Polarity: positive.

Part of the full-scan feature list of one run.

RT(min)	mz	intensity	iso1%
6.72	310.311	4.4e3	-
6.72	464.703	1.9e4	-
6.72	292.300	1.4e4	21
6.72	483.287	1.1e4	56
6.72	520.234	8.7e3	-
6.72	441.210	7.0e3	20
6.72	228.233	6.6e3	-
6.72	293.610	6.5e3	27
6.72	464.818	3.5e3	-
6.72	475.297	3.5e3	-
6.72	390.278	2.8e3	-
6.73	725.554	1.6e4	-
6.73	252.136	1.3e4	-
6.73	548.267	7.9e3	39
6.73	454.323	5.6e3	-
6.73	683.433	3.9e3	33
6.73	512.298	3.6e3	-
6.73	477.289	3.4e3	73
6.73	867.540	3.3e3	58
6.73	443.250	8.2e3	-
6.73	570.245	6.1e3	26
6.73	780.543	4.3e3	39
6.73	509.378	3.5e3	-
6.73	471.332	2.8e3	-
6.74	447.215	4.1e3	24
6.74	648.428	7.0e3	36
6.75	474.293	1.2e4	-
6.75	245.635	9.0e3	-
6.75	639.407	4.4e3	32
6.75	217.107	3.8e3	-
6.75	490.260	6.3e3	-
6.76	450.292	3.9e3	-
6.77	604.405	6.1e3	31
6.77	595.379	5.0e3	35
6.77	523.235	3.8e3	-
6.77	573.408	3.1e3	41
6.78	313.273	4.6e3	19
6.78	494.319	6.0e3	-
6.79	450.286	3.8e3	-
6.79	551.354	5.6e3	29
6.79	337.104	3.0e3	24
6.80	512.308	5.1e3	20
6.80	560.380	4.2e3	33
6.80	529.379	4.4e3	47
6.81	502.373	1.4e4	26
6.81	507.327	8.3e3	29
6.81	110.008	8.2e3	-
6.81	282.903	3.1e3	-
6.81	226.157	3.0e3	-
6.81	536.370	9.4e3	-
6.81	272.933	4.4e3	-
6.82	185.115	3.8e3	-
6.82	380.247	3.0e3	-
6.82	644.378	2.8e3	31
6.83	463.302	9.2e3	-
6.83	458.347	7.7e3	24
6.83	419.275	1.0e4	24
6.84	375.249	7.8e3	21
6.84	134.117	5.9e3	-
6.84	261.130	3.3e3	-
6.85	485.354	7.0e3	43
6.85	487.832	2.8e3	-
6.85	245.635	1.4e4	21
6.85	490.260	1.1e4	-
6.85	452.530	6.1e3	-
6.85	447.216	5.9e3	-
6.85	280.297	3.7e3	-
6.87	908.650	4.5e3	41
6.87	463.343	5.9e3	51
6.87	494.358	3.9e3	-
6.88	360.361	8.1e3	22
6.88	499.229	6.4e3	43
6.88	412.776	3.0e3	-
6.88	520.272	1.5e4	21
6.88	477.228	6.8e3	-
6.88	261.137	6.4e3	-
6.88	566.275	3.6e3	32
6.88	480.307	3.2e3	-
6.88	526.289	3.1e3	-
6.89	260.641	1.8e4	-
6.89	864.623	8.5e3	40
6.89	430.387	6.2e3	22
6.89	330.244	4.1e3	-
6.89	441.330	6.1e3	51
6.89	432.818	3.6e3	49
6.90	184.072	7.1e3	-
6.90	562.328	4.1e3	29
6.90	506.360	3.5e3	-
6.91	820.597	1.6e4	39
6.91	547.353	1.6e4	16
6.91	608.324	1.2e4	28
6.91	524.607	7.6e3	-
6.91	490.329	5.9e3	21
6.91	825.549	2.9e3	43
6.91	323.639	4.2e3	35
6.91	290.665	3.3e3	27
6.91	410.802	3.1e3	51
6.92	413.272	4.4e3	25
6.93	781.533	5.4e3	-
6.94	272.933	3.8e3	-
6.95	454.389	1.1e4	25
6.95	737.502	8.6e3	33
6.95	548.295	7.3e3	25
6.95	165.988	6.4e3	-
6.95	400.271	5.6e3	-
6.95	564.261	5.1e3	27
6.96	282.635	5.8e3	29
6.96	478.328	1.5e4	22
6.97	140.997	9.8e3	-
6.97	273.914	3.7e3	-
6.97	297.240	3.4e3	20
6.97	309.204	6.5e3	-
6.97	239.966	4.8e3	-
6.97	115.964	4.7e3	-
6.98	693.475	1.2e4	31
6.98	312.361	4.7e3	25
6.98	450.291	3.8e3	-
6.98	400.378	6.5e3	28
6.98	225.911	5.6e3	-
6.99	118.121	1.8e4	-
6.99	627.533	5.2e3	-
6.99	508.339	4.8e3	-
7.00	649.446	1.5e4	27
7.00	343.286	5.0e3	-
7.00	628.382	5.9e3	28
7.00	441.186	4.9e3	23
7.01	198.940	1.0e4	-
7.01	101.951	7.3e3	-
7.01	280.098	6.0e3	-
7.01	151.035	5.9e3	-
7.01	136.085	2.9e3	-
7.02	339.288	3.1e3	-
7.02	780.551	1.7e4	35
7.02	605.421	1.6e4	25
7.02	867.542	1.6e4	35
7.02	572.368	1.1e4	23
7.02	550.387	1.1e4	27
7.02	798.537	8.2e3	28
7.02	768.585	8.2e3	-
7.02	588.256	8.0e3	-
7.02	754.533	7.9e3	-
7.02	399.216	7.4e3	-
7.02	302.615	7.0e3	27
7.02	583.268	6.3e3	24
7.02	806.561	5.9e3	34
7.02	811.598	5.1e3	-
7.02	832.580	4.4e3	46
7.02	579.268	4.3e3	-
7.02	640.427	4.3e3	61
7.02	756.550	4.2e3	-
7.02	448.288	3.9e3	-
7.02	605.248	3.8e3	-
7.02	893.559	3.5e3	-
7.02	611.922	3.4e3	59
7.02	650.230	3.4e3	-
7.02	785.582	3.0e3	-
7.02	741.530	3.0e3	55
7.02	589.177	2.9e3	-
7.03	269.643	2.2e4	27
7.03	518.254	1.5e4	19
7.03	520.772	8.6e3	16
7.03	261.650	7.7e3	-
7.03	529.257	6.6e3	-
7.03	512.280	6.3e3	62
7.03	705.583	5.2e3	26
7.03	761.429	4.0e3	48
7.03	504.533	1.8e4	-
7.03	483.945	1.1e4	-
7.03	500.244	9.2e3	-
7.03	985.608	8.9e3	54
7.03	464.536	6.9e3	-
7.03	421.271	6.0e3	23
7.03	493.810	5.7e3	89
7.03	271.980	4.8e3	-
7.03	530.254	4.2e3	35
7.03	252.649	3.5e3	-
7.03	577.248	3.2e3	-
7.03	940.529	3.0e3	-
7.03	443.250	3.0e3	-
7.04	290.138	7.3e3	-
7.04	459.215	3.0e3	-
7.04	781.948	4.1e3	85
7.04	177.957	3.4e3	-
7.04	539.415	2.9e3	-
7.05	561.397	1.7e4	-
7.05	514.332	1.3e4	65
7.05	541.292	8.5e3	51
7.05	273.670	5.9e3	45
7.05	531.307	8.7e3	59
7.05	500.799	4.1e3	-
7.05	794.990	4.0e3	87
7.06	627.469	1.7e4	-
7.06	530.378	1.7e4	-
7.06	646.278	1.2e4	46
7.06	184.073	1.0e4	-
7.06	294.189	8.7e3	53
7.06	535.357	8.4e3	94
7.06	526.173	8.1e3	-
7.06	303.192	6.1e3	44
7.06	808.026	5.6e3	64
7.06	312.161	3.4e3	37
7.06	375.213	3.1e3	53
7.06	323.638	1.6e4	31
7.06	552.331	1.1e4	41
7.06	592.346	1.0e4	34
7.06	554.332	9.1e3	62
7.06	626.301	9.0e3	22
7.06	805.024	7.9e3	91
7.06	311.163	7.2e3	40
7.06	332.626	6.7e3	-
7.06	283.661	4.4e3	31
7.06	333.622	3.5e3	28
7.06	571.304	3.0e3	59
7.07	625.313	1.4e4	-
7.07	614.336	1.0e4	32
7.07	495.388	7.1e3	-
7.07	370.365	7.1e3	22
7.07	630.304	6.1e3	-
7.07	585.829	3.1e3	44
7.07	580.289	2.8e3	-
7.07	315.650	6.6e3	41
7.07	661.451	3.4e3	70
7.08	165.991	5.9e3	-
7.08	735.415	3.5e3	38
7.08	632.945	2.9e3	67
7.09	451.361	1.5e4	-
7.09	496.418	4.6e3	27
7.11	143.996	7.6e3	-
7.11	217.104	4.6e3	-
7.11	280.263	5.9e3	-
7.11	184.004	4.1e3	-
7.13	367.322	6.3e3	-
7.13	441.297	5.0e3	28
7.13	297.239	3.7e3	20
7.13	380.336	3.3e3	24
7.13	530.321	1.5e4	-
7.13	490.331	4.8e3	30
7.13	503.243	3.7e3	-
7.14	273.646	6.5e3	-
7.14	490.326	4.9e3	30
7.14	362.236	3.2e3	-
7.14	437.190	3.0e3	-
7.14	399.770	1.3e4	48
7.14	371.766	5.2e3	-
7.15	273.914	3.0e3	-
7.15	634.338	4.5e3	33
7.16	294.672	1.6e4	35
7.16	472.364	3.0e3	-
7.16	125.086	5.4e3	-
7.16	450.317	4.8e3	24
7.16	588.344	2.9e3	31
7.17	488.357	1.9e4	-
7.17	603.539	3.4e3	43
7.18	507.271	2.0e4	-
7.18	118.123	1.7e4	-
7.18	291.638	3.5e3	30
7.18	258.133	3.0e3	-
7.18	530.346	7.5e3	28
7.18	229.142	3.7e3	-
7.19	526.549	2.1e4	-
7.19	582.233	1.2e4	26
7.19	586.242	9.4e3	21
7.19	570.275	9.3e3	23
7.19	354.295	7.6e3	-
7.19	421.270	6.2e3	24
7.19	566.285	4.3e3	-
7.19	545.287	3.9e3	55
7.19	301.609	3.8e3	-
7.19	331.107	3.5e3	35
7.19	477.225	6.6e3	-
7.20	341.178	1.1e4	22
7.20	258.130	3.1e3	-
7.20	850.555	3.1e3	-
7.21	798.537	1.4e4	-
7.21	666.483	4.2e3	35
7.21	804.548	4.0e3	29
7.21	359.150	3.5e3	25
7.21	824.549	3.1e3	-
7.21	754.535	9.5e3	-
7.21	781.552	8.9e3	-
7.21	603.923	3.5e3	-
7.21	742.534	3.4e3	38
7.21	723.499	3.2e3	-
7.22	757.553	2.8e3	-
7.22	261.646	8.6e3	30
7.22	567.276	7.6e3	-
7.22	463.258	5.6e3	-
7.22	244.654	5.3e3	48
7.22	735.416	3.5e3	41
7.22	447.282	3.3e3	-
7.23	466.942	2.1e4	-
7.23	484.250	2.1e4	-
7.23	392.292	1.9e4	19
7.23	477.315	1.5e4	47
7.23	253.652	1.5e4	23
7.23	450.332	1.1e4	25
7.23	502.260	1.0e4	19
7.23	953.620	9.2e3	56
7.23	987.566	8.8e3	50
7.23	265.166	8.7e3	43
7.23	469.116	7.7e3	-
7.23	423.286	6.4e3	-
7.23	504.777	5.6e3	36
7.23	926.551	5.5e3	37
7.23	244.651	5.3e3	49
7.23	736.935	4.7e3	92
7.23	496.286	4.1e3	74
7.23	514.263	3.8e3	53
7.23	427.260	3.5e3	-
7.23	479.246	3.0e3	-
7.23	273.156	2.9e3	-
7.24	550.282	1.9e4	-
7.24	282.140	7.4e3	-
7.24	567.269	7.1e3	-
7.24	572.262	6.8e3	-
7.24	975.610	6.8e3	40
7.24	513.263	6.5e3	55
7.24	716.592	5.4e3	49
7.24	563.271	4.4e3	-
7.24	274.171	4.3e3	-
7.24	561.252	4.2e3	30
7.24	744.591	3.8e3	-
7.24	760.865	3.5e3	-
7.24	425.301	3.4e3	-
7.24	262.627	3.1e3	-
7.24	976.608	3.0e3	-
7.24	534.302	1.1e4	34
7.24	294.618	4.2e3	-
7.24	265.666	3.5e3	-
7.24	507.239	3.2e3	-
7.24	262.630	3.2e3	-
7.24	730.528	3.0e3	-
7.24	472.337	3.0e3	-
7.25	604.203	3.0e3	-
7.25	632.430	4.6e3	69
7.25	723.495	3.3e3	-
7.25	865.520	2.8e3	59
7.26	727.563	1.5e4	23
7.26	893.557	6.0e3	40
7.26	741.532	5.5e3	-
7.26	755.538	3.5e3	-
7.26	273.663	3.3e3	-
7.26	824.552	3.2e3	-
7.26	768.582	1.2e4	-
7.26	274.673	4.5e3	37
7.26	799.542	4.5e3	-
7.26	604.425	3.1e3	-
7.27	388.391	4.4e3	34
7.27	445.121	3.4e3	37
7.27	374.302	2.9e3	-
7.27	485.112	1.2e4	41
7.28	104.107	7.8e3	-
7.28	477.227	3.3e3	-
7.29	279.233	7.4e3	-
7.29	456.404	6.2e3	33
7.30	125.082	5.1e3	-
7.31	751.411	1.6e4	37
7.31	478.326	8.2e3	24
7.31	482.415	6.2e3	29
7.31	494.355	8.8e3	17
7.31	265.650	3.9e3	-
7.32	514.327	1.6e4	-
7.32	515.341	3.7e3	-
7.32	530.293	2.9e3	-
7.33	263.237	3.5e3	-
7.33	377.266	3.0e3	-
7.34	536.406	4.3e3	-
7.34	355.284	3.2e3	-
7.34	534.390	3.1e3	-
7.34	337.272	2.9e3	-
7.35	733.400	4.7e3	48
7.35	574.310	4.6e3	-
7.36	143.959	6.5e3	-
7.36	217.107	5.5e3	-
7.36	427.302	3.7e3	-
7.36	337.104	3.0e3	-
7.36	552.329	1.7e4	28
7.36	340.395	4.5e3	-
7.36	186.981	3.8e3	-
7.36	482.407	3.0e3	-
7.37	344.260	2.8e3	-
7.37	326.305	3.5e3	-
7.38	184.985	9.3e3	-
7.38	412.776	3.7e3	-
7.38	400.766	2.8e3	-
7.39	493.315	1.4e4	-
7.39	217.104	6.4e3	-
7.39	362.236	3.4e3	-
7.40	538.341	2.8e3	-
7.41	751.394	1.0e4	37
7.41	496.338	5.4e3	-
7.41	229.139	4.1e3	-
7.41	472.365	3.7e3	36
7.41	665.467	6.1e3	-
7.41	614.484	3.4e3	45
7.41	145.954	2.8e3	-
7.42	118.122	2.1e4	7
7.42	514.326	9.0e3	-
7.42	494.356	6.9e3	21
7.43	185.115	3.8e3	-
